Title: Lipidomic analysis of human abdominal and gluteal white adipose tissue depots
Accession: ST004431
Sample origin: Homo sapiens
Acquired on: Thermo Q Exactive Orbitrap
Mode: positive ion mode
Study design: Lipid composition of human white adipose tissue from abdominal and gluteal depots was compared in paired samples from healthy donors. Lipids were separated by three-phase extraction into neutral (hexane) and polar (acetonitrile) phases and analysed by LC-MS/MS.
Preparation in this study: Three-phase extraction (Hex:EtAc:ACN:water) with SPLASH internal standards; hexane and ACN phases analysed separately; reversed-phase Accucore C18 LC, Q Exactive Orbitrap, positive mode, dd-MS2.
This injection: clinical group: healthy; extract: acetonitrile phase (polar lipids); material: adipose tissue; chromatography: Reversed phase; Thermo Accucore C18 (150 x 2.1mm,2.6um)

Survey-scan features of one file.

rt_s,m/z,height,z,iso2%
1178,841.6694,3.7e5,-,-
1178,439.1515,1.2e5,-,-
1178,929.7448,1.0e5,-,-
1178,411.1200,8.3e4,-,-
1178,541.4517,5.5e4,-,-
1181,837.7388,7.3e4,-,-
1181,476.3309,5.7e4,-,-
1181,659.5160,5.5e4,-,-
1181,637.4700,5.4e4,-,-
1181,407.2838,5.3e4,-,-
1183,815.6541,2.8e5,1,-
1183,926.8190,2.4e5,1,-
1183,683.6026,1.4e5,1,-
1183,728.6606,1.3e5,-,-
1183,699.5970,6.2e4,-,-
1183,285.2988,6.2e4,-,-
1186,787.8431,9.3e4,-,-
1186,306.2433,7.0e4,-,-
1186,709.5169,5.2e4,-,-
1186,457.2757,5.2e4,-,-
1189,363.2939,5.5e4,-,-
1191,901.8020,2.3e5,-,-
1191,845.8013,6.7e4,-,-
1191,582.8637,5.9e4,-,-
1191,701.2564,5.6e4,-,-
1191,335.2213,4.8e4,-,-
1194,842.6728,2.1e5,-,-
1194,954.7612,8.5e4,-,-
1194,453.3990,7.0e4,-,-
1194,337.2163,5.0e4,-,-
1194,415.1067,4.8e4,-,-
1197,372.1670,5.6e4,-,-
1202,631.8106,6.1e4,-,-
1202,896.8008,5.8e4,-,-
1202,945.7163,5.2e4,-,-
1202,833.2430,4.5e4,-,-
1205,922.7884,3.3e5,1,-
1205,927.7433,3.1e5,1,-
1205,894.8109,6.3e4,-,-
1205,615.4574,6.0e4,-,-
1205,659.4833,5.8e4,-,-
1208,886.7889,1.9e5,1,-
1208,891.7430,1.6e5,-,-
1208,950.8175,7.3e4,-,-
1208,855.6865,5.7e4,-,-
1210,834.7563,4.5e5,1,-
1210,839.7122,3.4e5,1,-
1210,522.3856,5.6e4,-,-
1210,432.9194,5.3e4,-,-
1213,436.8579,4.5e4,-,-
1216,860.7723,4.3e5,1,15
1216,865.7273,3.2e5,1,-
1216,637.4697,5.9e4,-,-
1216,881.7024,5.6e4,-,-
1216,672.5268,5.3e4,-,-
1216,280.2358,5.2e4,-,-
1218,808.7404,4.9e5,1,-
1218,813.6957,4.3e5,1,-
1218,737.5563,4.1e5,1,-
1218,732.6008,1.9e5,1,-
1218,582.8639,5.7e4,-,-
1218,714.4706,5.4e4,-,-
1218,688.5233,5.0e4,-,-
1221,421.8896,5.9e4,-,-
1221,362.2912,5.5e4,-,-
1221,261.0775,5.2e4,-,-
1224,924.8038,3.8e5,1,-
1224,929.7589,3.3e5,1,-
1224,402.8256,5.8e4,-,-
1226,945.7330,7.5e4,-,-
1226,557.4465,7.2e4,-,-
1226,841.7209,6.5e4,-,-
1229,687.2031,6.1e4,-,-
1229,774.2759,5.5e4,-,-
1229,270.3161,5.4e4,-,-
1232,898.7881,4.9e5,1,-
1232,903.7434,3.9e5,1,-
1232,782.7247,3.7e5,1,-
1232,378.9014,9.5e4,-,-
1232,829.6703,6.8e4,-,-
1232,328.2571,6.3e4,-,-
1232,400.8285,5.1e4,-,-
1232,497.8324,4.9e4,-,-
1234,470.3337,6.1e4,-,-
1237,832.2424,7.7e4,-,-
1237,269.1753,6.0e4,-,-
1240,928.8334,4.6e5,1,26
1240,973.7451,9.3e4,-,-
1240,635.8810,5.9e4,-,-
1245,601.5244,8.1e4,-,-
1245,541.4518,6.8e4,-,-
1245,307.1905,6.6e4,-,-
1245,699.5974,5.9e4,-,-
1245,267.1585,5.5e4,-,-
1248,461.3282,7.7e4,-,-
1248,623.3054,7.6e4,-,-
1248,298.2463,6.1e4,-,-
1248,672.5269,5.4e4,-,-
1250,926.8176,3.2e5,1,-
1250,931.7734,2.4e5,1,-
1250,947.7302,2.1e5,1,-
1250,549.4886,7.0e4,-,-
1250,408.9192,6.6e4,-,-
1250,891.7842,6.2e4,-,-
1250,637.4697,5.6e4,-,-
1253,769.5277,2.7e5,1,-
1253,764.5734,1.4e5,-,-
1253,385.1792,1.3e5,-,-
1253,577.5200,8.5e4,-,-
1253,894.8100,8.3e4,-,-
1253,464.3750,6.8e4,-,-
1253,531.4092,6.3e4,-,-
1253,263.1646,6.0e4,-,-
1253,476.3309,6.0e4,-,-
1253,356.3893,5.6e4,-,-
1256,730.5853,4.8e5,1,-
1256,713.5580,1.9e5,1,-
1256,502.4115,7.1e4,-,-
1256,417.3019,6.2e4,-,-
1256,816.5703,5.6e4,-,-
1259,427.2463,5.8e4,-,-
1259,429.8443,5.6e4,-,-
1261,464.8956,8.0e4,-,-
1261,333.3352,6.5e4,-,-
1261,421.8894,5.6e4,-,-
1264,888.8033,3.6e5,1,-
1264,893.7585,2.3e5,1,-
1264,817.6707,1.6e5,-,-
1264,312.2536,7.1e4,-,-
1267,514.8769,8.4e4,-,-
1267,282.2798,5.5e4,-,-
1269,425.1356,1.5e5,-,-
1269,542.9293,5.0e4,-,-
1272,303.1584,5.2e4,-,-
1272,294.2413,5.0e4,-,-
1275,867.7439,5.6e5,1,15
1275,883.7174,9.4e4,-,-
1280,470.3338,5.3e4,-,-
1280,481.2854,4.5e4,-,-
1283,493.1234,1.2e5,-,-
1286,836.7718,5.5e5,1,-
1286,841.7274,4.9e5,1,17
1286,396.9077,5.3e4,-,-
1288,300.2176,5.9e4,-,-
1288,325.2008,4.5e4,-,-
1291,358.1513,6.9e4,-,-
1291,457.2763,5.3e4,-,-
1291,659.5156,5.3e4,-,-
1291,274.8819,5.1e4,-,-
1293,896.7969,7.7e4,-,-
1293,326.3426,5.2e4,-,-
1293,264.9289,5.0e4,-,-
1296,930.8489,4.3e5,1,22
1296,933.7899,2.8e5,1,-
1296,714.4702,2.0e5,-,-
1296,926.8189,1.3e5,1,-
1296,891.7838,6.5e4,-,-
1296,281.2119,5.3e4,-,-
1299,810.7553,4.4e5,1,-
1299,928.8341,4.0e5,1,-
1299,815.7113,3.4e5,1,-
1301,837.7375,7.0e4,-,-
1301,532.8827,5.1e4,-,-
1304,577.5204,1.3e5,-,-
1304,516.3921,7.1e4,-,-
1304,657.5873,7.0e4,-,-
1304,363.1722,6.4e4,-,-
1304,271.1896,6.2e4,-,-
1304,450.3592,5.9e4,-,-
1307,890.8187,3.1e5,-,-
1307,949.7459,2.6e5,1,-
1307,876.7325,1.3e5,-,-
1307,531.4095,6.9e4,-,-
1307,726.6255,6.3e4,-,-
1307,427.2462,6.1e4,-,-
1307,504.3210,5.6e4,-,-
1307,311.1272,5.3e4,-,-
1307,372.1668,5.0e4,-,-
1310,383.3163,5.3e4,-,-
1310,575.1264,4.8e4,-,-
1312,593.5993,6.4e4,-,-
1312,376.3069,5.4e4,-,-
1312,356.2893,5.4e4,-,-
1312,542.9292,5.1e4,-,-
1315,701.2565,6.3e4,-,-
1315,465.3626,5.8e4,-,-
1318,551.5046,1.2e5,-,-
1318,390.3226,6.1e4,-,-
1318,774.2753,6.0e4,-,-
1320,916.8351,7.0e4,-,-
1320,974.8157,5.9e4,-,-
1320,408.9191,5.9e4,-,-
1320,326.2331,5.5e4,-,-
1320,255.9786,5.3e4,-,-
1320,396.9079,5.1e4,-,-
1320,300.2176,4.8e4,-,-
1326,453.1670,4.7e4,-,-
1329,864.8040,2.0e5,-,-
1329,372.1368,5.8e4,-,-
1329,497.8319,5.3e4,-,-
